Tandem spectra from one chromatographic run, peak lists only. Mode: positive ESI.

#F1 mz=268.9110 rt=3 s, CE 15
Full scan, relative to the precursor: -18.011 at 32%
132.9008 50
150.9147 62
151.9233 48
171.8260 50
192.8705 65
200.8827 57
210.8802 57
228.9043 100
230.0601 55
263.2147 55

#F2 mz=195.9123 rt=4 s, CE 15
117.9328 58
120.9522 37
120.9573 56
136.9211 46
156.9704 47
160.8595 60
166.0675 60
174.8782 100

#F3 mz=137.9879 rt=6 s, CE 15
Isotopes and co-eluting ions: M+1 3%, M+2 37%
116.9717 100

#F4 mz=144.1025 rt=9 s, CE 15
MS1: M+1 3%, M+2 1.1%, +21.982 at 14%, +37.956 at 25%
105.7169 100

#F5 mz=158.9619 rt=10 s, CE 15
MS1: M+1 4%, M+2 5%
103.8068 49
107.2196 60
131.2727 59
136.5198 40
138.6373 49
143.6429 45
147.5748 77
147.7341 45
152.2467 100
156.9415 47

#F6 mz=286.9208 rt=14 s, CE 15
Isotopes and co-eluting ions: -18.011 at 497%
132.9068 8
149.9070 14
192.8692 19
192.9096 7
209.8733 100
227.8824 38
228.8932 9
245.8918 11
245.8981 11
246.8943 9

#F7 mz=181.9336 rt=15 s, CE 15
107.0333 61
110.8663 49
114.1197 46
114.9606 49
130.9530 72
139.9915 43
146.9582 41
151.1759 48
154.8409 47
176.9526 100

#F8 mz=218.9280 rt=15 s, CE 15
102.9400 82
114.9593 84
125.9179 43
128.9146 64
133.9113 100
151.9250 89
158.0727 84
179.1306 82
204.7948 52
211.9304 45

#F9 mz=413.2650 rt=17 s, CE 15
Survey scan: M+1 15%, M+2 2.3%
188.8665 33
249.8355 100
271.2534 24
326.7919 36
331.8797 28
339.3311 30
342.2730 38
363.3323 70
369.6663 24
413.2617 52

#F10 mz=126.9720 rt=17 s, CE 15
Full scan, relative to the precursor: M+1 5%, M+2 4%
103.0531 100

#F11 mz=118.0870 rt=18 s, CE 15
100.6227 64
105.5955 61
115.4638 81
115.5201 100
115.5780 54

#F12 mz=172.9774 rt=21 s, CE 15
112.9543 40
116.9302 35
130.9639 65
144.0846 100
157.0885 40
158.9507 58

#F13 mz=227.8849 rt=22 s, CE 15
120.9523 17
132.9038 100
149.9078 66
150.9166 46
152.9046 16
167.9160 62
172.9264 19
184.9412 17
185.9274 27
190.9362 23

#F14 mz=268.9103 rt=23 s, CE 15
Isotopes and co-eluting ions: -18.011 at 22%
100.0798 100
113.0866 52
132.9054 91
148.9199 48
150.9174 53
151.9027 51
193.8683 45
198.8852 99
228.8927 53
228.9968 45

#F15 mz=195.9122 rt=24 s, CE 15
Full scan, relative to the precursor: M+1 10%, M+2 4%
115.0579 86
118.8847 61
118.9226 92
120.9565 100
122.9665 58
123.0887 81
138.9648 53

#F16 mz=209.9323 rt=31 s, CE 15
101.0947 67
126.9704 52
140.9370 59
149.9081 92
157.9638 60
163.9565 44
166.9285 90
167.9067 100
169.9057 78
174.8636 46

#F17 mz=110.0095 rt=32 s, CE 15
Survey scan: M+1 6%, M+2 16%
102.3635 100

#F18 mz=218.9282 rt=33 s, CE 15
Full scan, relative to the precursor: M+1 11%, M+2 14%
108.9634 68
109.9628 73
110.9604 30
126.9735 60
138.9726 34
154.9675 43
156.9668 51
182.9628 100
183.9650 80
184.9617 72

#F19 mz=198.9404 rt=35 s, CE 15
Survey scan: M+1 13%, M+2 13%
110.0706 53
110.9609 41
112.9240 79
140.9184 84
142.0836 41
158.9278 100
162.9122 98
170.2139 63
176.0893 54
178.0534 81

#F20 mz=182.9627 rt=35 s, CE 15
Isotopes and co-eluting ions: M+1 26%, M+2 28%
108.9626 40
112.9230 48
114.9583 35
116.9858 22
126.9717 100
126.9773 69
127.9726 44
129.0413 28
140.9126 19
143.1652 34

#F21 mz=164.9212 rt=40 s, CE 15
104.0930 100

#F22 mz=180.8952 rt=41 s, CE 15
136.0331 41
152.3028 45
155.0489 100

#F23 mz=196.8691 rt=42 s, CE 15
108.0455 72
110.0695 100
113.0084 43
120.9247 57
134.0706 30
136.0360 38
138.0507 79
154.0479 64
162.9757 38

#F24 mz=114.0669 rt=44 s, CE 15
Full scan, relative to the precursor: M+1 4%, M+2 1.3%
106.4819 29
114.0649 100

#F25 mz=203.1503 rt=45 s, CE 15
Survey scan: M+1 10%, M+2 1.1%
100.0208 100
114.0681 96
123.0789 52
130.0884 49
138.0563 48
144.1200 48
148.0601 40
154.1266 42
161.1269 77
169.9872 52

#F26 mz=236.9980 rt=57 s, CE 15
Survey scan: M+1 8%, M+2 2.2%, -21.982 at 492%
114.0712 100
118.9202 76
124.0788 84
133.9136 57
162.1126 51
166.0503 62
167.0677 49
172.9150 46
218.0668 86
221.1648 70

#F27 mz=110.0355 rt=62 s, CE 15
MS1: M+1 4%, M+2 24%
108.0462 100

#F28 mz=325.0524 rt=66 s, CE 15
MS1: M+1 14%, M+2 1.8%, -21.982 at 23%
129.1022 80
130.0678 56
134.0604 78
149.0723 100
150.0565 88
159.9987 97
207.1102 73
217.9277 58
237.0887 66
284.3215 78

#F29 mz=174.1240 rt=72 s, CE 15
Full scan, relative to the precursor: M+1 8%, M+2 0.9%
106.9687 20
118.0637 10
120.0828 9
132.0469 11
133.0812 12
145.0475 8
145.0759 8
157.0267 18
163.0620 14
174.1239 100

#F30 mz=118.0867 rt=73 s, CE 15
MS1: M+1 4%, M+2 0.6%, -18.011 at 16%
118.0614 100

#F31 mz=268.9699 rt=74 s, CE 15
110.0710 87
113.9401 73
122.0235 100
122.0820 48
124.0847 49
139.0517 48
166.0973 80
178.0335 55
182.0971 73
214.0864 48

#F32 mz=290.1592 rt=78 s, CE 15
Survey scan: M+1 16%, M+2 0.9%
101.0580 100
112.0496 42
113.9783 43
115.0087 54
125.0017 47
151.9537 69
158.9813 51
212.1295 54
238.8545 76
290.1617 61

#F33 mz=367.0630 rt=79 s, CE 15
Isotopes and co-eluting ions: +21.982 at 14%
122.0623 69
146.0599 58
150.0553 89
163.0402 93
191.0301 56
191.1181 52
193.1010 100
203.9862 51
203.9990 78
208.0045 61

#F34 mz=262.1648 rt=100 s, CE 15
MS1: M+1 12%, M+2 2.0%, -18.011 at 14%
110.0708 28
110.0980 24
122.0945 24
136.0760 63
144.1042 53
145.0512 29
204.1211 24
206.9616 31
228.1027 32
262.1633 100

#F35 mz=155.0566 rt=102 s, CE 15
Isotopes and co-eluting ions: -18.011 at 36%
113.9610 68
114.0659 100
114.9540 60
115.0544 79
127.0873 79
130.0682 62
135.0656 98
136.0757 53
137.0208 98
150.0446 71

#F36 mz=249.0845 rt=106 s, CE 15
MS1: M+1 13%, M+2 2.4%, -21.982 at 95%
106.0678 38
106.9799 65
120.0830 45
132.9051 38
133.9913 92
134.9768 64
146.0987 40
161.1040 44
164.0026 100
233.1412 38

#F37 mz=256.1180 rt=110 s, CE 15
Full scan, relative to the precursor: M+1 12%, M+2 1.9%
108.0825 71
127.0991 71
128.0719 88
130.0509 74
133.9927 100
170.0266 70
197.1297 71
211.0378 68
214.1257 71
252.0544 73

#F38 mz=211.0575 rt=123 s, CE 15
115.0539 28
129.9599 33
135.0933 49
142.1231 100
147.0921 91
155.0739 29
156.0801 36
177.1045 28
177.1848 29
211.0602 96

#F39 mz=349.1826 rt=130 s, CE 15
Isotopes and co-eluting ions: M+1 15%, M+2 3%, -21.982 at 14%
117.0338 32
120.0810 28
133.0527 23
174.0552 26
176.0709 100
176.0768 26
177.0524 28
186.1090 23
202.1074 21
239.7986 21

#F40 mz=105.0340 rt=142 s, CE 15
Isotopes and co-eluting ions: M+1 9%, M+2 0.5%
102.9909 70
105.0347 100

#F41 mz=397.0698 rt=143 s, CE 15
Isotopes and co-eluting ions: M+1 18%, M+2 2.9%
160.0779 19
174.0027 19
174.0181 22
174.0228 100
178.0519 20
203.1178 20
208.0343 30
221.0782 66
222.1139 46
239.1256 42

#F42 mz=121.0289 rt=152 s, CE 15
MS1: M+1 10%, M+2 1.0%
119.0609 100

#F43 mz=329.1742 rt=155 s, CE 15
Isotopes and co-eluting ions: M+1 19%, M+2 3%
103.0397 78
107.0851 83
109.9824 81
119.0876 83
135.0461 84
146.9884 100
159.0804 75
167.0859 70
218.0535 70
245.9926 77

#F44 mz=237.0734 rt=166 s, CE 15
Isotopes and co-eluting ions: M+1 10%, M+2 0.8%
105.0728 86
127.0503 86
144.9617 93
147.1204 87
150.0512 98
156.2005 91
165.0300 91
167.2182 100
191.0404 95
237.0773 96

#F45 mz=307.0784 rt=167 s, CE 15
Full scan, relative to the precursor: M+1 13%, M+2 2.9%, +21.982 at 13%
147.0128 29
147.9836 100
163.0069 72
165.0213 5
165.9962 4
179.9865 3
181.0173 3
226.9684 12

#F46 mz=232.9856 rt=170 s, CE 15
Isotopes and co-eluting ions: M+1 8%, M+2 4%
105.0711 81
117.0731 85
122.0239 67
132.0801 95
135.0785 64
143.0835 97
153.0305 91
155.9078 73
156.0976 100
216.7695 67

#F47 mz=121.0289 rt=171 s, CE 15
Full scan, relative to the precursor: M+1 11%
114.0670 32
121.0269 100
121.0310 72

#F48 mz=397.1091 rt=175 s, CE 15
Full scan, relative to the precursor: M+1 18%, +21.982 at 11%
176.9644 47
178.9783 24
190.9804 27
220.0977 25
221.0803 100
221.0863 27
229.9486 22
285.0116 19
332.3233 19
343.0310 22

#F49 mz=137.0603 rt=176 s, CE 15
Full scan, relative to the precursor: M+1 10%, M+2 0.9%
119.6150 100

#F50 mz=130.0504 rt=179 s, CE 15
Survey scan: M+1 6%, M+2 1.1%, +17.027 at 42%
115.4718 100

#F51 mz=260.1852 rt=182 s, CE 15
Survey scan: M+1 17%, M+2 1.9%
120.0799 59
146.0600 71
146.0660 65
147.0789 65
163.0399 72
174.0274 100
177.9745 88
200.9652 70
212.0763 66
218.0276 79

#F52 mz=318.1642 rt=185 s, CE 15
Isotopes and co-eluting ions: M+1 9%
119.0614 51
139.9949 56
142.0773 100
170.0342 56
184.0022 88
189.9940 53
206.0050 49
213.9730 78
233.1829 68
238.0170 58

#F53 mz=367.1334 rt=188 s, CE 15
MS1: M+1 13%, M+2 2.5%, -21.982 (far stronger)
115.0574 14
133.0680 12
189.0550 16
192.1046 12
230.1010 12
237.1400 15
253.9725 14
307.1102 12
308.0316 18
367.1318 100

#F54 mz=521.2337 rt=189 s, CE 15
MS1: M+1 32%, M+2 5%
138.0950 38
157.1013 100
158.1074 34
264.9584 35
267.1183 44
284.1298 45
375.0595 34
380.0023 40
481.9969 38
521.2316 99

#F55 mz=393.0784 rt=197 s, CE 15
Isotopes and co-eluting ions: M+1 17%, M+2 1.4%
125.0956 75
131.9870 39
136.0604 42
143.1035 59
144.0828 60
147.0789 67
203.1120 100
227.0942 54
247.0576 41
334.0936 49

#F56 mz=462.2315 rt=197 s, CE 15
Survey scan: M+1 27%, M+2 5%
183.0771 20
193.1259 19
210.0917 17
227.1327 19
285.9934 24
289.1022 35
289.1561 18
303.9440 17
312.1533 20
462.2312 100

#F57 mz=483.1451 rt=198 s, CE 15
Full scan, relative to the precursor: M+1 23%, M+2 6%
307.1148 100
308.1196 11
483.1467 7

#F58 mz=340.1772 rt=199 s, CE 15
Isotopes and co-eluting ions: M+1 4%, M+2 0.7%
124.0762 62
131.0582 100
144.9990 80
162.0892 58
162.9502 80
163.0785 76
167.0117 93
211.0908 58
245.1052 89
340.1769 97

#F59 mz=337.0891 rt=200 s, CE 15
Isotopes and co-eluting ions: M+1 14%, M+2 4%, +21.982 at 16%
120.0793 30
125.0239 100
126.0270 11
144.1004 10
147.0462 9
164.0704 12
175.0384 26
232.1207 8
265.1683 8
278.0705 15

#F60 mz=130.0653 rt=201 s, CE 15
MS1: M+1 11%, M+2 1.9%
128.9556 55
130.0658 100

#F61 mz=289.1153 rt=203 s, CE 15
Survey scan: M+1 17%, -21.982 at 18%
127.9532 20
143.0745 26
201.0531 24
201.1011 50
220.0717 22
231.0756 21
243.0809 20
247.1038 26
265.0436 21
289.1151 100

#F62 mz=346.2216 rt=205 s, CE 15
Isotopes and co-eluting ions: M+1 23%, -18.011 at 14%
107.0502 79
120.0809 81
127.0411 95
170.0581 77
175.0222 88
176.8792 91
191.0419 100
209.9899 95
239.9711 81
244.0165 79

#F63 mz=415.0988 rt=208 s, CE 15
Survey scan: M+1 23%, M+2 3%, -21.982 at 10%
153.0670 39
171.0803 37
191.0709 46
239.0534 31
240.1070 40
242.1175 100
243.0988 44
295.2021 37
310.0469 41
415.0972 42

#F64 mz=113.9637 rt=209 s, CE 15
113.0828 100

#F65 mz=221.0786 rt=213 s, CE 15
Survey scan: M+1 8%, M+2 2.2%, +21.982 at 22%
103.0535 41
110.9742 100
126.0151 47
132.0563 39
133.9446 37
137.9935 49
163.0403 60
164.1020 36
182.9069 37
209.0666 40

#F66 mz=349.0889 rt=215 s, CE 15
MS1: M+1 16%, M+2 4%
111.0955 49
149.0701 53
163.0029 80
186.9918 70
199.0240 54
265.9820 100
267.9525 55
270.0373 73
288.2488 84
349.0909 67

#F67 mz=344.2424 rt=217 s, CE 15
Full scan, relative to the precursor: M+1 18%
115.0551 38
151.0752 94
162.0934 36
167.1179 65
191.1083 50
200.0041 49
202.0154 96
210.0236 38
265.9791 100
344.2473 66

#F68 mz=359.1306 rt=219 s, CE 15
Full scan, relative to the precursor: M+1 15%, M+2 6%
141.0668 58
154.0113 56
183.1001 100
187.9859 88
213.0783 72
214.1062 81
242.1284 70
256.2960 64
281.0726 58
325.1583 89

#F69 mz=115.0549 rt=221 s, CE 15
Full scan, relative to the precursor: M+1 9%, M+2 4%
115.0564 100

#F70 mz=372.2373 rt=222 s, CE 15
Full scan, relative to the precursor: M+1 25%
105.0704 47
119.0834 40
171.0807 73
174.0145 42
196.0818 40
223.9610 54
232.9214 41
257.9771 49
261.0817 100
284.9936 49

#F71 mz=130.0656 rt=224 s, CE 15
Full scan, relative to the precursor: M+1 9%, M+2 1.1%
103.0547 59
105.0724 21
115.0552 16
117.9104 8
130.0637 26
130.0678 100

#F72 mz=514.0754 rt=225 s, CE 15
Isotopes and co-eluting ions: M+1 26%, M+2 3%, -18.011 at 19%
122.0302 44
237.0801 42
259.0420 44
276.0414 53
292.0374 68
310.7976 43
320.0345 64
337.1585 55
346.0452 43
380.0593 100

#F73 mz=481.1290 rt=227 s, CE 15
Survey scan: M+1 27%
147.0450 3
261.1051 3
304.1565 4
305.0978 100
305.1381 7
306.1049 24
307.1140 21
384.2018 3

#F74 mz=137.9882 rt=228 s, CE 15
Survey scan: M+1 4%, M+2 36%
115.0534 100

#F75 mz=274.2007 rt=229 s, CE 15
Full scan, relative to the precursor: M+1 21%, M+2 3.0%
132.9050 100
134.0924 47
141.0741 31
148.0000 33
151.9146 34
157.9787 32
167.9156 32
171.0810 44
206.0812 30
242.0534 34

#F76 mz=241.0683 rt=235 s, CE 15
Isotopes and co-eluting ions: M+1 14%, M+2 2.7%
115.0566 53
122.9312 66
125.0237 51
125.9637 81
130.0647 60
134.0589 43
172.0868 100
211.0327 47
227.0366 48
228.0272 60

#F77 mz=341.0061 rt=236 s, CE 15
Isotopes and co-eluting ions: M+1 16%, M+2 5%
115.0530 66
151.9262 65
161.0930 64
170.0762 75
194.9964 51
200.1097 96
217.0570 53
237.0594 64
261.0462 100
261.0522 91

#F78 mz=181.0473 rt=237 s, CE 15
100.9582 52
120.1094 26
121.0914 100
123.1190 41
134.9074 33
146.0782 36
165.0700 53

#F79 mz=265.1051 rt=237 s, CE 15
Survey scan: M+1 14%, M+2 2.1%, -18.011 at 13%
131.0172 43
132.9049 49
149.9067 31
151.9217 36
156.8904 100
165.0702 26
169.9312 33
195.1138 41
209.0521 28
221.0780 26

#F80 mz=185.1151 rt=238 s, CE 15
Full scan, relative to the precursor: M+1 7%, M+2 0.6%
100.9143 42
100.9560 27
113.1231 31
122.9848 100
124.0359 29
128.0606 40
130.0685 36
134.9077 38
139.0820 80
149.1690 47

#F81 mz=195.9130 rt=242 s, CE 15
117.0035 59
117.9590 44
130.9641 44
131.0496 73
135.0907 44
146.8485 100
153.0664 82
157.1025 59
169.0687 68
171.1152 68

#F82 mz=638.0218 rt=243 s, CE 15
141.1026 56
145.0606 100
186.0877 52
214.0818 79
285.1537 61
543.3262 66
544.3228 65
613.3655 61
632.0184 67
632.3583 57

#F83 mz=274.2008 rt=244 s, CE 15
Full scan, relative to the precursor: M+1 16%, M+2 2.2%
103.0532 48
131.0500 53
132.9048 36
154.0678 15
176.9623 100
176.9670 30
194.9737 61
194.9793 17
195.9107 14
221.2632 18

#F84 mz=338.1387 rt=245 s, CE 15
105.0724 37
137.0449 22
147.9832 100
165.9922 36
171.9966 23
177.0230 66
181.0494 25
193.0151 42
241.1239 25
278.1310 26

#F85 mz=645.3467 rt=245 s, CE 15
139.9575 31
261.0365 33
310.0429 29
436.2599 28
471.1998 29
489.9327 25
607.7687 55
635.1130 41
645.3386 100
645.3538 78

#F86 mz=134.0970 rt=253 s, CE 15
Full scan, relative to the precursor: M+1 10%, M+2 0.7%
133.0663 100

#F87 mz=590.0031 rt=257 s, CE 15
310.1031 20
312.1159 36
358.1143 19
375.1214 26
398.1195 37
416.1264 100
417.1297 25
434.1366 73
532.1381 24
550.1383 20

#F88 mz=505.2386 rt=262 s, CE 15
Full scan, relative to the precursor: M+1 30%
156.9831 48
158.9767 36
197.0778 42
206.0827 65
265.1151 35
265.1210 34
295.0313 48
316.0014 38
333.1279 100
505.2335 81

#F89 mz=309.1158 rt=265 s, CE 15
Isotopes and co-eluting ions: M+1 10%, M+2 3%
166.0849 7
197.0822 7
209.8735 100
210.8725 19
211.8734 14
227.8818 29
227.8882 17
250.8988 40
268.9079 13
268.9142 7

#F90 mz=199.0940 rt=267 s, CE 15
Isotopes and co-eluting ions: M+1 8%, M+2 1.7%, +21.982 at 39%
101.9862 65
103.0342 75
103.0552 100
111.8675 65
112.9513 82
117.9365 69
125.9223 71
145.0654 94
160.9226 86
185.1331 65

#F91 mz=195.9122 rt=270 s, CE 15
111.0451 65
113.9630 96
117.9320 42
136.0532 65
137.0549 64
153.0534 47
154.0625 95
160.0344 59
160.0390 57
173.0859 100

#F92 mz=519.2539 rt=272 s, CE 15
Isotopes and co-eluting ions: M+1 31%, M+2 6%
131.1595 2
183.9897 3
185.0410 6
357.2011 5
358.2080 3
379.8736 4
416.6822 2
499.6596 2
515.9453 2
519.2534 100

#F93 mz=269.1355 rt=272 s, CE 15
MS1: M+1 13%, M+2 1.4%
128.0627 67
129.0656 75
131.0844 100
148.9227 76
151.9112 62
152.0048 61
200.1425 72
228.0601 63
257.1483 84
269.1370 82

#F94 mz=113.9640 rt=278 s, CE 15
102.2368 100

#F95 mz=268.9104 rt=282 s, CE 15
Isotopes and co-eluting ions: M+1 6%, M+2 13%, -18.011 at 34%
107.0871 36
130.0516 100
131.0504 40
156.0442 33
157.0976 33
161.0594 32
167.9513 44
192.1072 43
221.0453 66
225.1627 38

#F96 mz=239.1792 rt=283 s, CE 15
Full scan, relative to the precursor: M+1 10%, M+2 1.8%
135.9107 65
141.0678 63
142.0777 81
153.0718 83
155.0843 100
156.0938 42
183.1189 48
204.0497 74
223.1101 44
226.9623 54

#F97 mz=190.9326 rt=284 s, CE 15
107.0465 54
115.0557 100
131.0857 56
135.0463 98
148.0419 83
148.1196 41
152.0565 59
178.9769 46

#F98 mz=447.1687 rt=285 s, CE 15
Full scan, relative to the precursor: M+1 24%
156.0966 100
171.0464 94
172.0889 81
265.1959 74
272.0974 72
273.1116 83
274.1396 81
303.0420 94
366.0101 72
407.1135 69

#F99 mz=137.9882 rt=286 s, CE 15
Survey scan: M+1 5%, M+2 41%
108.1967 100

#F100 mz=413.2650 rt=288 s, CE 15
122.9483 77
139.1262 90
167.0825 74
202.0207 73
222.9274 81
295.1958 77
300.6981 100
347.7554 73
360.0691 92
376.9753 76

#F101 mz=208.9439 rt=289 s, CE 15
104.0491 22
117.0539 19
130.9096 24
132.9025 57
132.9073 22
149.9068 100
150.9197 27
152.9131 21
167.9182 31
192.9120 37

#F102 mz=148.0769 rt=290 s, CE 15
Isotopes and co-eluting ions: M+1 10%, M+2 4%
108.0706 79
120.0028 71
120.0786 89
120.0833 86
121.0526 100
133.0536 83
146.0994 88
148.0775 62

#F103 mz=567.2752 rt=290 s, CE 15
300.1564 18
337.9389 13
391.2462 100
392.2430 23
392.2542 29
427.0860 13
469.9682 13
475.1208 13
522.0145 13
567.2810 35

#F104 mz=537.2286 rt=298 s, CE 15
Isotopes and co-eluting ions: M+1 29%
202.1049 9
223.1635 9
239.1051 11
241.2250 10
326.1322 11
343.1857 34
343.1976 15
361.1965 100
362.1991 17
363.2030 9

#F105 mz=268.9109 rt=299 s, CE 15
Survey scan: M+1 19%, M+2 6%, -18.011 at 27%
155.8619 65
158.0752 92
165.0688 63
168.0499 57
169.0515 63
185.8833 58
206.1570 77
208.8990 58
210.0661 52
225.1648 100

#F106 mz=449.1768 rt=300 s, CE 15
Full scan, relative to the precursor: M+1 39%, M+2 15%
115.0536 5
123.0450 7
143.0493 5
189.0542 34
274.1436 30
275.1449 9
275.1553 5
310.0121 5
359.2007 6
449.1767 100

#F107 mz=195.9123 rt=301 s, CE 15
113.0605 21
113.9631 30
117.9345 56
117.9589 51
121.0652 27
131.9541 23
140.0453 59
142.0751 36
152.0627 100
155.9870 46

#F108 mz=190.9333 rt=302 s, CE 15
107.0464 51
107.0521 54
108.9737 57
128.0620 70
128.0672 78
133.0858 65
138.0469 92
149.0194 100
149.1074 68
163.1147 78

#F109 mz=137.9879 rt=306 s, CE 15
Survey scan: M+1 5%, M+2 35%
102.3021 100
128.3198 100

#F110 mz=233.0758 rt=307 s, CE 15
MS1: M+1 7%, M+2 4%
124.0867 30
131.9166 24
132.9035 100
133.9117 61
149.9064 54
150.9139 96
175.0780 26
176.0381 71
190.1632 39
200.0655 33

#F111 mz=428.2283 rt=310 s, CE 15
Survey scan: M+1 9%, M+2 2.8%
142.0468 15
181.1025 18
192.0266 18
214.0812 15
231.0665 16
253.1407 100
254.1421 21
256.0959 18
266.1447 16
298.9573 19

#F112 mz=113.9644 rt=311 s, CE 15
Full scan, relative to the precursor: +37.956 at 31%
103.0164 40
108.1273 100
108.8955 87

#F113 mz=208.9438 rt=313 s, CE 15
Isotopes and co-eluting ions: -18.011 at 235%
132.9039 31
133.0603 39
134.0333 39
138.9663 70
149.9057 100
150.9062 33
150.9156 30
165.0733 31
166.0596 72
167.9207 63

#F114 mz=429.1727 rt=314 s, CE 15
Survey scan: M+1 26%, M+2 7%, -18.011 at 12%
177.1262 22
249.0609 63
253.0812 25
253.1373 86
253.1441 100
288.7638 32
315.3257 46
317.9673 23
400.9890 45
429.1700 44

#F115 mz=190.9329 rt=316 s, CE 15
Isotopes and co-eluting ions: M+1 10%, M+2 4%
103.0553 58
110.1160 45
113.0131 42
116.9304 38
129.9373 38
135.0421 100
135.0678 38
139.9598 40
144.1324 42
171.8406 51

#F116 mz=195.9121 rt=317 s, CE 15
105.0008 19
105.0676 15
113.0432 17
113.9628 100
117.9360 15
135.9485 42
141.0750 26
149.1075 19
154.0705 29
187.0799 53

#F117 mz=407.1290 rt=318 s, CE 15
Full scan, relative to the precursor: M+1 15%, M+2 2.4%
231.0962 37
233.1111 100
233.1168 91
234.1190 56
235.1322 64
248.8259 32
249.0097 37
320.2668 32
327.1264 58
329.1385 32

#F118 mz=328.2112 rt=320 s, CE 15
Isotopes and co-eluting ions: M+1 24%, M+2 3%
125.0970 52
192.8708 7
209.8731 100
211.8658 10
211.8810 9
227.8828 32
227.8871 15
228.8834 6
245.8937 10
328.2144 7

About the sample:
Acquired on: Waters SYNAPT G2-S
